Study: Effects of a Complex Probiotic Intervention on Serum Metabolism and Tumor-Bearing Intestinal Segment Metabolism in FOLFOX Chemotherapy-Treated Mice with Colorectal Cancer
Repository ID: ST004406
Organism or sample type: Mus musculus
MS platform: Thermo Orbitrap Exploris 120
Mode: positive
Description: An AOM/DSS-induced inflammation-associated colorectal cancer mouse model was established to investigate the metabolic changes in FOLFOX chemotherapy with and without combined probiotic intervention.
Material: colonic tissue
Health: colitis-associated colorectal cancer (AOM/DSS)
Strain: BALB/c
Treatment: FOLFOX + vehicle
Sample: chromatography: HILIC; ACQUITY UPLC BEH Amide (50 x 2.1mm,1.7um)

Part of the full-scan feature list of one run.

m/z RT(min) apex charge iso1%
852.557 1.86 9.1e5 - -
131.094 1.86 8.4e5 - -
578.452 1.86 7.3e5 - -
786.526 1.86 6.8e5 - -
606.363 1.86 5.8e5 - -
409.198 1.86 5.8e5 - -
317.211 1.86 5.1e5 - -
1071.731 1.86 5.1e5 - -
116.415 1.86 3.9e5 - -
127.097 1.86 3.3e5 - -
482.404 1.86 3.2e5 - -
490.351 1.87 2.5e6 1 35
1043.701 1.87 1.7e6 1 65
706.379 1.87 1.6e6 1 48
547.159 1.87 1.1e6 - -
580.409 1.87 7.9e5 - -
524.685 1.87 6.8e5 - -
175.071 1.87 6.5e5 - -
335.221 1.87 6.3e5 - -
534.353 1.87 5.3e5 - -
410.266 1.87 4.8e5 - -
732.396 1.87 4.6e5 - -
1017.686 1.88 2.6e6 1 53
792.451 1.88 1.3e6 - -
480.380 1.88 4.7e5 - -
456.370 1.88 4.2e5 - -
127.516 1.88 3.9e5 - -
138.043 1.89 2.5e6 - -
314.232 1.89 1.5e6 - -
314.146 1.89 1.5e6 - -
536.408 1.89 1.5e6 - -
342.177 1.89 9.5e5 - -
458.382 1.89 4.9e5 - -
554.360 1.89 4.6e5 - -
111.092 1.89 2.6e5 - -
438.321 1.91 3.0e6 1 27
560.154 1.91 2.4e6 1 22
764.421 1.91 1.9e6 1 38
497.304 1.91 1.9e6 - -
237.123 1.91 1.8e6 - -
